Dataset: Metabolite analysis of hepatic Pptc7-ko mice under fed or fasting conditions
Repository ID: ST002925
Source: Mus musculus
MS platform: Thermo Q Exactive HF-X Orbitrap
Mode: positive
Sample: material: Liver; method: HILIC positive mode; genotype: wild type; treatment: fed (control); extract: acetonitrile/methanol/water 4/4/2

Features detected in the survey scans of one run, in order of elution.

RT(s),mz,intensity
501,85.0765,3.6e5
502,685.4347,1.8e6
502,115.0867,1.5e6
502,294.1695,1.2e6
502,305.1605,7.2e5
502,551.0031,6.7e5
502,146.1174,4.0e5
502,447.1832,3.1e5
503,386.8661,2.6e6
503,534.3119,1.6e6
503,192.0394,9.3e5
503,255.1186,6.9e5
503,271.0960,5.6e5
503,364.1513,5.4e5
503,329.1417,5.1e5
503,133.0991,4.9e5
503,405.1278,4.9e5
503,342.1694,3.7e5
504,316.2113,3.4e6
504,231.0836,3.0e6
504,173.1282,3.0e6
504,539.2668,2.9e6
504,218.1748,2.4e6
504,293.0779,1.5e6
504,217.0920,1.4e6
504,750.5207,1.4e6
504,258.0685,9.0e5
504,277.1005,8.7e5
504,686.4380,8.7e5
504,148.9932,7.5e5
504,736.5163,7.1e5
504,192.1592,6.8e5
504,491.2093,5.7e5
504,340.0714,5.2e5
504,772.7250,4.2e5
504,502.2792,3.4e5
504,236.0740,3.3e5
504,667.3138,1.1e6
504,578.3374,8.7e5
504,200.0736,8.4e5
504,200.1641,3.3e5
505,177.1020,2.0e6
505,583.2929,1.8e6
505,190.0972,5.1e5
506,579.2616,1.1e6
506,529.9796,9.5e5
506,711.3399,7.2e5
506,173.0707,6.1e5
506,748.5417,6.0e5
506,199.1564,5.2e5
506,253.0654,5.2e5
506,209.1016,4.9e5
506,138.0912,4.2e5
506,164.1279,3.8e5
507,132.1129,1.5e6
507,162.1487,1.1e6
507,397.3055,4.1e5
507,150.0205,3.7e5
507,627.3191,9.5e5
507,194.1207,5.9e5
507,622.3636,4.7e5
508,389.1775,3.3e5
510,671.3450,7.9e5
510,755.3661,6.5e5
510,434.3120,5.6e5
510,162.0085,5.4e5
510,799.3922,5.1e5
510,411.1905,4.1e5
510,750.4108,3.7e5
510,666.3901,3.6e5
511,179.0349,9.0e5
511,175.1459,3.9e5
511,715.3708,3.2e5
512,249.0606,8.1e5
512,265.1767,7.7e5
512,306.0804,5.0e5
512,146.0598,4.1e5
513,159.0914,1.8e6
513,284.0984,1.1e6
513,843.4180,3.9e5
513,158.0836,3.8e5
513,428.2482,3.3e5
513,430.7261,3.1e5
513,246.1696,3.5e6
513,231.0836,1.7e6
513,216.1203,1.7e6
513,194.1384,1.5e6
513,613.2815,1.1e6
513,152.0565,9.9e5
513,209.1017,5.9e5
513,253.0654,4.3e5
513,462.2666,4.2e5
513,481.2799,3.5e5
513,483.7577,3.3e5
514,168.1493,1.8e6
514,98.0968,1.3e6
514,547.3191,5.2e5
514,525.3061,4.6e5
514,253.2382,3.9e5
514,450.2614,3.4e5
514,101.0713,3.1e6
514,530.2614,7.6e5
514,503.2929,3.9e5
514,549.7969,3.8e5
514,527.7837,3.4e5
514,508.7501,3.4e5
514,505.7709,3.2e5
514,271.0960,3.1e5
515,139.0977,1.2e6
515,234.1961,9.7e5
515,100.0873,8.2e5
515,108.0810,6.3e5
516,120.1020,2.0e6
516,293.0779,1.1e6
516,599.5475,7.2e5
516,277.1004,6.2e5
516,334.0544,6.1e5
516,220.1805,3.9e5
516,114.1027,3.0e5
518,199.0009,3.5e6
518,200.9964,1.3e6
518,166.0545,4.4e5
519,281.9515,4.1e5
519,199.9988,2.9e6
519,280.9536,3.1e5
520,207.0781,3.5e5
521,158.1173,1.3e6
521,74.0970,1.2e6
522,178.0893,4.1e5
522,593.8228,4.0e5
522,216.1203,1.2e6
522,164.0737,8.6e5
522,194.1384,5.7e5
523,206.0771,3.2e6
523,657.3845,6.5e5
523,635.3713,6.4e5
523,613.3581,6.3e5
523,662.3393,6.2e5
523,130.0862,5.2e5
523,679.3974,4.4e5
523,659.8618,4.4e5
523,618.8153,4.2e5
523,615.8359,4.0e5
523,637.8490,3.5e5
524,247.0035,1.9e6
524,329.0063,8.2e5
524,640.3266,6.6e5
524,351.0008,6.5e5
524,684.3526,5.7e5
524,591.3453,5.2e5
524,706.3658,4.2e5
524,433.0038,3.9e5
524,681.8751,3.3e5
524,249.0011,3.2e5
524,673.3306,3.1e5
526,202.1182,3.6e5
527,684.8546,3.5e5
527,723.4237,3.2e5
527,189.1343,3.2e5
529,728.3786,3.6e5
531,226.1434,7.0e5
531,187.0573,4.4e5
532,254.1358,3.4e6
532,133.0317,2.7e6
532,194.0219,1.9e6
532,104.0531,6.7e5
532,199.0387,6.0e5
532,464.2219,5.6e5
532,265.1766,4.1e5
532,264.1259,4.1e5
532,189.9696,3.4e5
533,282.1191,1.2e6
533,102.0375,8.4e5
533,508.2481,7.3e5
533,486.2351,6.8e5
533,208.0747,4.5e5
533,442.2090,4.2e5
533,311.0342,4.1e5
533,352.0113,4.0e5
533,519.2393,3.5e5
533,79.9902,7.0e5
533,271.9724,5.6e5
534,114.0915,3.1e5
536,541.2523,4.0e5
536,99.0920,3.9e5
536,183.0612,3.7e5
538,426.9869,6.8e5
538,563.2655,4.7e5
538,103.0869,1.3e6
538,574.2876,1.1e6
538,502.9728,4.7e5
538,278.9549,4.4e5
538,282.0130,4.1e5
538,530.7631,4.1e5
538,263.9845,3.2e5
539,552.2742,8.8e5
539,569.3322,6.7e5
540,344.9839,2.4e6
540,379.9934,9.4e5
540,323.0395,9.4e5
540,591.3451,7.3e5
540,364.0158,6.5e5
540,206.0271,6.2e5
540,338.9669,6.1e5
540,404.9924,5.7e5
540,571.8098,5.2e5
540,128.9535,3.5e5
540,166.0510,1.4e6
540,304.0075,1.3e6
540,241.0491,1.1e6
540,420.9698,9.8e5
540,263.0310,7.2e5
541,596.3005,1.1e6
541,613.3584,5.9e5
541,593.8228,4.7e5
541,225.0716,4.4e5
542,618.3136,1.2e6
542,180.9781,1.1e6
542,339.0170,1.1e6
542,297.9905,8.1e5
542,615.8358,5.0e5
542,124.0241,4.4e5
543,202.1547,3.5e6
543,124.0757,4.7e5
544,166.0835,3.1e6
544,182.0314,2.2e6
544,126.0913,6.9e5
544,182.0575,3.1e5
544,167.0482,1.8e6
544,640.3266,1.2e6
544,139.0177,9.7e5
544,143.1178,9.5e5
544,651.3175,8.7e5
544,185.0210,7.7e5
544,618.8153,6.9e5
544,635.3714,5.8e5
544,657.3845,5.5e5
544,190.1547,5.2e5
544,637.8491,3.6e5
545,140.0016,2.9e6
545,780.5502,2.0e6
545,828.5503,1.1e6
545,804.5499,7.9e5
545,629.3046,7.6e5
545,607.2915,6.2e5
545,518.3211,4.6e5
545,662.3396,1.1e6
545,223.0579,7.9e5
545,154.0836,6.1e5
545,230.1244,5.1e5
546,152.0704,4.4e5
546,659.8622,3.3e5
547,178.1435,2.1e6
547,673.3306,8.7e5
547,679.3974,4.9e5
547,663.3434,3.1e5
547,155.1288,3.1e5
547,684.3527,1.2e6
547,695.3437,9.3e5
547,585.2785,6.4e5
547,701.4097,5.9e5
547,225.2069,5.8e5
547,717.8583,5.3e5
547,607.7931,3.8e5
547,437.1925,3.5e5
547,439.4361,3.2e5
548,101.0713,1.2e6
548,202.0682,9.8e5
548,244.1111,6.5e5
548,148.0966,3.8e5
549,245.1492,4.1e5
549,211.0120,3.8e5
549,139.0977,3.4e5
549,144.0475,2.0e6
549,167.1540,1.4e6
549,717.3567,7.3e5
549,244.0786,6.7e5
549,160.1805,4.0e5
550,188.1100,1.3e6
550,157.0969,1.0e6
550,706.3656,1.0e6
550,728.3786,8.6e5
550,739.3696,7.5e5
550,701.9117,3.6e5
550,278.0541,3.3e5
550,723.4241,3.2e5
550,262.2009,5.7e5
550,145.1081,5.1e5
550,707.3682,3.8e5
550,118.0186,3.5e5
551,118.1694,1.9e6
551,211.0994,1.5e6
551,140.1752,1.1e6
551,162.0498,8.0e5
551,382.1900,7.2e5
551,761.3821,5.7e5
552,118.0025,2.0e6
552,750.3913,5.8e5
552,217.1656,3.8e5
553,200.0763,7.2e5
553,222.0707,3.4e5
553,102.0553,5.9e5
553,251.1958,5.7e5
553,805.4083,3.6e5
554,119.0834,2.8e6
554,216.0540,2.4e6
554,273.1207,2.2e6
554,141.0650,1.8e6
554,180.0863,1.5e6
554,298.0569,9.9e5
554,258.1439,9.6e5
554,218.1495,7.4e5
554,189.0649,3.7e5
554,317.1552,3.6e5
554,282.0795,3.4e5
554,86.0969,1.4e6
554,200.0227,1.1e6
554,333.1327,9.4e5
554,241.1030,8.6e5
554,195.5989,7.6e5
554,159.1126,5.8e5
554,279.0623,3.3e5
555,772.4038,5.3e5
555,396.1170,3.3e5
555,804.5497,3.1e5
556,118.4012,7.2e5
556,117.7726,6.8e5
556,783.3945,4.6e5
556,132.1382,3.8e5
556,280.0416,3.4e5
556,114.0890,3.1e5
556,320.0646,1.8e6
556,139.9597,1.2e6
556,139.6629,5.6e5
556,140.4751,5.4e5
557,104.3679,1.2e6
557,104.1779,5.0e5
557,220.5569,4.0e5
557,144.0653,3.9e5
557,320.1309,3.9e5
557,171.5518,3.5e5
557,264.0624,3.2e5
557,184.0026,3.1e5
557,277.1153,5.7e5
558,198.0968,5.4e5
558,184.0452,3.6e5
558,339.0591,3.1e5
559,279.0381,2.7e6
559,263.0607,1.8e6
559,258.1694,5.1e5
559,225.0291,5.0e5
559,176.0106,1.3e6
559,116.0470,6.5e5
559,94.0655,4.5e5
559,151.0388,3.6e5
559,102.0342,3.5e5
560,103.5676,3.5e5
562,104.3683,1.2e6
562,103.8470,1.2e6
562,229.1542,3.7e5
563,104.1761,3.5e6
563,244.0787,2.6e6
563,104.0398,1.2e6
563,219.0261,8.6e5
563,383.1152,8.3e5
563,85.0288,5.3e5
563,240.1201,4.2e5
564,165.0543,1.6e6
564,234.0767,1.0e6
564,123.0440,6.3e5
564,147.0439,3.1e5
565,136.0755,1.8e6
565,90.0918,7.1e5
565,230.0996,3.5e5
565,277.0889,3.8e5
566,202.0682,8.8e5
566,138.0579,5.7e5
566,437.1922,4.2e5
568,780.5502,1.3e6
568,828.5505,5.7e5
568,804.5503,4.8e5
568,364.1206,3.3e5
568,130.0498,1.6e6
568,170.0785,6.7e5
568,102.0553,4.8e5
568,172.0601,4.5e5
568,171.0761,3.9e5
569,189.0867,3.6e6
569,260.1488,1.7e6
569,233.0505,6.2e5
569,84.0449,4.4e5
570,262.9811,2.1e6
570,162.0758,1.3e6
570,72.0813,5.6e5
570,84.0812,5.1e5
570,379.9934,3.8e5
570,223.0079,3.1e5
570,148.0966,8.5e5
570,207.0792,3.8e5
571,344.9839,6.7e5
